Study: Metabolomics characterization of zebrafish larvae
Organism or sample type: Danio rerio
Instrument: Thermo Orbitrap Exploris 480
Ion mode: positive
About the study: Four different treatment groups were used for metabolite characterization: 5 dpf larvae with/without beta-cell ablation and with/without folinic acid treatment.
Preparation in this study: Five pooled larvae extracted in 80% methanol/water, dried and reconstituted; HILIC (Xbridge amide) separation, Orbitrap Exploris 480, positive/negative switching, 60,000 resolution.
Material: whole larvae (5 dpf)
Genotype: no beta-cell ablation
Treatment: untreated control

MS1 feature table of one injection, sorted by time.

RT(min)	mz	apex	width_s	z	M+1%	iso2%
7.23	346.090	1.7e5	3	-	-	-
7.23	473.224	1.6e5	3	-	-	-
7.23	546.277	1.4e5	3	-	-	-
7.23	677.338	1.4e5	3	-	-	-
7.23	377.202	1.3e5	3	-	-	-
7.23	557.151	1.3e5	5	-	-	-
7.23	178.059	1.2e5	5	-	-	-
7.23	523.164	1.1e5	3	-	-	-
7.23	287.138	1.1e5	3	-	-	-
7.23	377.142	1.1e5	7	-	-	-
7.23	702.166	9.5e4	3	-	-	-
7.23	184.125	9.3e4	4	-	-	-
7.24	310.113	5.4e5	4	-	-	-
7.24	121.081	4.9e5	6	-	-	-
7.24	304.137	4.3e5	3	-	-	-
7.24	274.175	4.2e5	4	-	-	-
7.24	138.055	4.0e5	5	-	-	-
7.24	390.187	3.2e5	3	-	-	-
7.24	358.197	3.2e5	5	-	-	-
7.24	703.169	3.0e5	3	-	-	-
7.24	292.125	3.0e5	3	-	-	-
7.24	556.261	2.8e5	4	1	32	-
7.24	274.092	2.2e5	5	-	-	-
7.24	117.068	2.0e5	6	-	-	-
7.24	550.241	1.7e5	4	-	-	-
7.24	292.103	1.7e5	4	-	-	-
7.24	420.161	1.6e5	3	-	-	-
7.24	587.268	1.6e5	3	-	-	-
7.24	375.115	1.2e5	3	-	-	-
7.24	290.124	1.2e5	10	-	-	-
7.24	210.062	1.2e5	5	-	-	-
7.24	604.283	9.8e4	3	-	-	-
7.24	376.172	9.7e4	6	-	-	-
7.24	273.123	9.0e4	3	-	-	-
7.24	429.234	8.9e4	3	-	-	-
7.24	789.163	8.9e4	3	-	-	-
7.24	565.138	8.8e4	3	-	-	-
7.24	303.133	8.3e4	3	-	-	-
7.24	333.116	8.2e4	3	-	-	-
7.24	273.172	7.9e4	3	-	-	-
